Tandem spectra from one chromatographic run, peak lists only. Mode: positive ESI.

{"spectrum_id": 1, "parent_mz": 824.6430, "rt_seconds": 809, "moz": [824.6525, 227.1993, 824.6313, 771.6339, 302.2216, 289.2585, 561.3074, 737.5049, 492.3721, 754.6323, 491.3624, 621.4312, 248.1377, 772.6314, 497.6803, 272.0260, 215.1693, 415.2188], "relInt": [999, 462, 426, 321, 205, 161, 153, 153, 124, 116, 112, 108, 104, 104, 100, 96, 92, 92]}

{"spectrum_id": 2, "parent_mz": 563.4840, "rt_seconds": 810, "moz": [95.0884, 478.3050, 210.1543, 281.3017, 233.2337, 522.3950, 251.2380, 235.0376, 109.1073, 262.2656, 523.2946, 144.0769, 336.9476, 128.0666, 233.2250, 95.0827, 208.0706, 331.0611], "relInt": [999, 736, 678, 561, 502, 491, 479, 421, 351, 351, 327, 315, 315, 304, 292, 290, 280, 280]}

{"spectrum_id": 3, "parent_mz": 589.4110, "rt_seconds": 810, "moz": [119.0835, 549.3911, 219.2132, 474.4731, 323.3211, 508.8585, 115.0745, 579.1743, 580.3464, 446.3555, 561.3758, 566.3736, 288.1814, 439.2766, 359.3251], "relInt": [999, 836, 673, 612, 591, 530, 490, 490, 428, 408, 408, 408, 387, 387, 367]}

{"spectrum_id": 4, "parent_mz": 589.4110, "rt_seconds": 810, "moz": [426.3723, 578.4355, 179.1468, 571.4417, 478.1718, 279.1961, 550.1401, 547.3963, 571.3743, 555.4073, 464.1915, 345.3087], "relInt": [999, 824, 699, 699, 624, 599, 599, 549, 549, 524, 474, 450]}

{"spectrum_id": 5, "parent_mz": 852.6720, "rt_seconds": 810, "moz": [771.6127, 461.4290, 492.3737, 474.3831, 708.3267, 813.3101, 462.2235, 541.4689, 806.5141, 419.3437, 772.6233, 176.0898, 725.4807, 808.6006, 133.0997, 402.9971, 599.4927, 451.2828], "relInt": [999, 567, 529, 516, 504, 453, 441, 441, 428, 340, 315, 290, 290, 290, 277, 277, 265, 252]}

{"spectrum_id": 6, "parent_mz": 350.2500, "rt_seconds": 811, "moz": [350.2464, 293.2208, 255.0430, 168.0047, 237.1055, 335.2356, 249.1211, 263.1288, 291.0980, 263.1554, 264.1744, 163.0311, 307.1540, 108.0899, 153.0549, 125.1374, 137.0582, 253.1265], "relInt": [999, 155, 150, 123, 123, 118, 114, 114, 114, 105, 105, 100, 100, 91, 91, 86, 86, 86]}

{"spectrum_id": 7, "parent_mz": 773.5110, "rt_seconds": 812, "moz": [773.5176, 755.4967, 729.6014, 238.8188, 590.5292, 233.1699, 381.3682, 656.4218, 166.1280, 349.2588, 349.2703, 421.1536, 732.4877, 591.3859, 756.3633, 496.5134, 737.4778, 486.3692], "relInt": [999, 114, 70, 61, 58, 54, 46, 44, 41, 38, 38, 36, 36, 32, 32, 30, 30, 29]}

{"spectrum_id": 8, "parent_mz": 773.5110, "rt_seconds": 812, "moz": [430.3424, 117.0914, 654.3350, 175.1307, 616.3215, 289.1145, 739.5697, 367.2869, 204.1452, 659.3969, 225.1633, 609.3582, 399.3161, 465.3415, 575.6990, 589.3475, 717.4753, 118.0895], "relInt": [999, 633, 399, 388, 388, 377, 366, 344, 311, 311, 266, 266, 255, 255, 244, 222, 222, 211]}

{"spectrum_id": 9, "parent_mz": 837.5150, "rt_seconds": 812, "moz": [837.5132, 665.8425, 129.0340, 440.2282, 357.0808, 724.6458, 405.3295, 670.3982, 685.0906, 715.5547, 518.2277, 790.8593, 298.2695, 149.0638, 566.3713, 641.6132, 756.5182, 239.1352], "relInt": [999, 55, 25, 17, 17, 15, 15, 15, 15, 14, 13, 13, 12, 12, 12, 12, 12, 11]}

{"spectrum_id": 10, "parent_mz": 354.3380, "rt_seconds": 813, "moz": [184.1126, 95.0881, 337.2867, 119.0908, 99.0436, 123.1176, 114.0882, 160.0866, 135.1143, 325.2693, 130.1215, 102.0932, 177.1251, 299.2811, 188.1457, 100.0801, 253.1021, 267.0146], "relInt": [999, 593, 508, 491, 474, 474, 457, 457, 440, 440, 423, 406, 406, 406, 389, 339, 339, 339]}

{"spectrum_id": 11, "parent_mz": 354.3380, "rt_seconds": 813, "moz": [267.9941, 145.0967, 83.0839, 109.1088, 88.0795, 113.0989, 171.1156, 312.9526, 133.1082, 256.2037, 175.9942, 221.0782, 98.9840, 136.0871, 185.1342, 103.0803, 141.0547, 249.1241], "relInt": [999, 589, 525, 487, 397, 397, 384, 384, 359, 359, 307, 307, 295, 282, 282, 269, 256, 256]}

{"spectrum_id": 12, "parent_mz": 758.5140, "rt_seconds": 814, "moz": [758.5094, 633.4587, 455.3332, 502.3092, 635.4722, 332.1393, 629.4265, 572.3575, 390.3001, 207.0313, 250.1905, 124.1252, 117.0908, 197.1898, 515.3535, 215.1403, 288.1735, 288.2682], "relInt": [999, 65, 57, 47, 46, 43, 41, 40, 39, 34, 34, 33, 26, 26, 26, 25, 25, 25]}

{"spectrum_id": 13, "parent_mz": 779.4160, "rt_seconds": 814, "moz": [779.4193, 496.3309, 367.2117, 252.2007, 592.4849, 233.1663, 570.3346, 108.0839, 619.6243, 540.1029, 170.1121, 116.1072, 170.1255, 171.1018, 505.4204, 730.5579, 738.5208, 565.5290], "relInt": [999, 86, 39, 28, 22, 21, 20, 19, 18, 17, 14, 13, 13, 13, 13, 13, 13, 12]}

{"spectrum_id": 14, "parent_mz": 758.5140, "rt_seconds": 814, "moz": [758.5142, 634.4607, 633.4547, 633.4960, 443.3115, 281.0480, 315.2204, 633.4310, 308.1960, 552.4045, 662.5073, 213.1095, 233.1789, 251.1197, 341.0116, 456.3064, 57.0399, 639.3574], "relInt": [999, 137, 98, 64, 38, 35, 25, 24, 24, 24, 24, 23, 22, 22, 22, 22, 21, 21]}

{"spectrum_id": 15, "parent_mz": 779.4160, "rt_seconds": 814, "moz": [779.4233, 499.5414, 762.4945, 124.1135, 315.1510, 117.0878, 385.3583, 651.4023, 496.3159, 511.4152, 577.2750, 200.1191, 516.8684, 381.1769, 227.2065, 713.1987, 589.8286, 662.4456], "relInt": [999, 58, 22, 21, 19, 17, 15, 15, 15, 14, 14, 13, 13, 13, 12, 12, 11, 11]}

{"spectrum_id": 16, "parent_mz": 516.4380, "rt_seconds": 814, "moz": [262.2546, 263.2481, 331.3402, 268.2293, 475.0148, 278.2697, 474.3187, 302.0640, 125.0641, 473.3066, 174.1338, 333.2151, 471.2769, 108.0778, 245.2196, 434.4019, 256.1052, 259.1620], "relInt": [999, 82, 82, 58, 58, 52, 52, 48, 46, 46, 44, 44, 44, 42, 42, 42, 40, 40]}

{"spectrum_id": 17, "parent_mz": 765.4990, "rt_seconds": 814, "moz": [765.5009, 215.1752, 531.3776, 737.5372, 120.0714, 175.1329, 103.0433, 281.2518, 492.1761, 609.2262, 707.2868, 759.5744, 291.7090, 482.3513, 508.3834, 253.2274, 298.2300, 319.1361], "relInt": [999, 121, 102, 91, 80, 71, 69, 54, 48, 47, 45, 45, 41, 41, 41, 39, 39, 39]}

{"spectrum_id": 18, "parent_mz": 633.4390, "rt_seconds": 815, "moz": [111.1163, 143.0828, 435.2343, 506.3938, 245.1880, 443.2576, 371.2175, 439.3808, 533.4359, 616.6194, 570.5298, 399.3254, 598.5294, 227.1924, 183.0643, 452.2427, 630.0430], "relInt": [999, 899, 824, 824, 750, 700, 675, 649, 649, 625, 600, 550, 550, 525, 450, 450, 450]}

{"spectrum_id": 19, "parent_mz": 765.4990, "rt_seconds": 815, "moz": [765.5067, 719.4998, 175.1358, 233.1826, 291.2150, 589.4040, 407.3077, 703.4638, 556.3490, 313.7548, 639.4716, 695.7072, 748.5872, 115.0719, 117.0911, 495.5700, 174.1309, 193.0657], "relInt": [999, 174, 161, 95, 83, 81, 61, 57, 55, 49, 49, 49, 46, 42, 42, 42, 40, 40]}

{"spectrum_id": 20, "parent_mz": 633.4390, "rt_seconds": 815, "moz": [527.2248, 545.4388, 282.2964, 617.4166, 606.5843, 177.1214, 239.2450, 592.4120, 612.8988, 312.1264, 319.2311, 448.2156, 89.0591, 411.3147, 262.1220, 293.2071], "relInt": [999, 746, 731, 537, 462, 403, 373, 373, 343, 328, 313, 313, 298, 283, 268, 268]}

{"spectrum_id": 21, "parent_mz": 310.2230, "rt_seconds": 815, "moz": [225.1491, 158.1536, 270.2781, 163.0857, 268.9934, 112.1122, 169.1014, 248.1481, 108.0814, 185.1301, 152.1193, 165.0455, 196.1124, 145.0971, 185.1167, 295.1114], "relInt": [999, 436, 408, 309, 309, 295, 295, 295, 281, 281, 267, 267, 267, 253, 253, 253]}

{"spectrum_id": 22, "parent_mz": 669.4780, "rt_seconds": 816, "moz": [443.3023, 498.6847, 412.3527, 415.0359, 666.2743, 425.3705, 111.1164, 607.4591, 306.1960, 456.2113, 477.4652, 100.1115, 115.0756, 211.1427, 221.1161, 233.1802, 298.3090, 652.4346], "relInt": [999, 967, 870, 805, 741, 709, 676, 676, 644, 644, 612, 580, 580, 580, 580, 580, 580, 580]}

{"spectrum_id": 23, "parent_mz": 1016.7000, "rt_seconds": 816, "moz": [327.2522, 527.3553, 528.3660, 727.4800, 979.8351, 401.2200, 728.4709, 999.6623, 255.1939, 655.4725, 855.5233, 1000.7070, 137.0946, 201.1189, 529.2748, 655.3967, 256.2031, 328.2501], "relInt": [999, 639, 260, 192, 157, 86, 78, 78, 69, 55, 55, 53, 51, 49, 49, 49, 45, 43]}

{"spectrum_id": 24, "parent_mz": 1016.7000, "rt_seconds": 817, "moz": [1016.6884, 327.2542, 527.3536, 727.4694, 528.3555, 727.4490, 728.4655, 855.5344, 856.5134, 201.1172, 486.2595, 328.2590, 655.3906, 584.3589, 328.2472, 124.0838, 129.0585, 396.7688], "relInt": [999, 750, 537, 415, 290, 222, 186, 136, 114, 96, 80, 67, 64, 54, 48, 46, 46, 46]}

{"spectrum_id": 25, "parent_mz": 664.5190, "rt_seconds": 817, "moz": [227.2008, 228.2071, 664.5165, 558.5326, 552.3339, 647.6279, 495.2834, 553.3470, 228.1944, 469.0656, 465.4164, 419.3166, 619.3876, 199.1705, 543.5017, 227.2655, 558.4962, 270.1258], "relInt": [999, 229, 167, 44, 43, 41, 38, 37, 36, 32, 31, 30, 30, 27, 27, 26, 25, 24]}

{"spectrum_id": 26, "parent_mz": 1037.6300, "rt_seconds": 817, "moz": [1037.6255, 117.0938, 1020.6089, 407.2925, 881.5697, 282.0494, 487.2536], "relInt": [999, 34, 31, 28, 28, 26, 24]}

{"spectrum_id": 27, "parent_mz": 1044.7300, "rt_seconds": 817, "moz": [1044.7203, 1028.6652, 527.3928, 328.2697, 519.3340, 579.3827, 1027.4066, 964.6944, 163.1480, 999.6503, 727.4778, 1027.7589, 527.3454, 486.4289, 529.3690, 746.3462], "relInt": [999, 62, 55, 37, 35, 29, 29, 28, 26, 26, 23, 23, 21, 20, 20, 20]}

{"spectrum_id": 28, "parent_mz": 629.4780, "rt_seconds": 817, "moz": [133.0915, 469.4526, 498.2923, 517.4503, 415.2701, 602.5175, 223.0326, 204.1059, 351.2357, 531.4092, 81.0707, 105.0041, 365.3103, 416.2651, 496.3437, 568.4840, 245.2238, 568.4084], "relInt": [999, 999, 749, 613, 590, 522, 500, 477, 477, 477, 454, 454, 454, 454, 454, 454, 431, 431]}

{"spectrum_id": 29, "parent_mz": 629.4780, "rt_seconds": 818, "moz": [629.4737, 133.0961, 223.0628, 224.0686, 407.3258, 443.3555, 595.4684, 117.9488, 179.1222, 152.2001, 89.0591, 125.0939, 261.1830, 375.0728, 451.0865, 481.4278, 557.4756, 133.0833], "relInt": [999, 342, 313, 209, 186, 179, 179, 171, 164, 156, 149, 149, 149, 149, 149, 149, 149, 134]}

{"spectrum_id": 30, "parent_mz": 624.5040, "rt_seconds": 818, "moz": [117.0944, 247.1735, 579.5224, 323.3156, 261.2512, 324.2762, 345.2443, 300.3014, 421.3719, 272.0756, 580.5540, 590.5562, 425.1764, 607.5763, 242.8045, 241.2560, 127.0765, 392.3350], "relInt": [999, 780, 718, 546, 515, 468, 468, 437, 421, 390, 390, 390, 359, 343, 328, 312, 297, 297]}

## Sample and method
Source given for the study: cover crops
Preparation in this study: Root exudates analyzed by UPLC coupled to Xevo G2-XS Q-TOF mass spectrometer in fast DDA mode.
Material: root exudate
Data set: CoverCrop RootExudates LCMS/MS DDA
Tags: cover crops
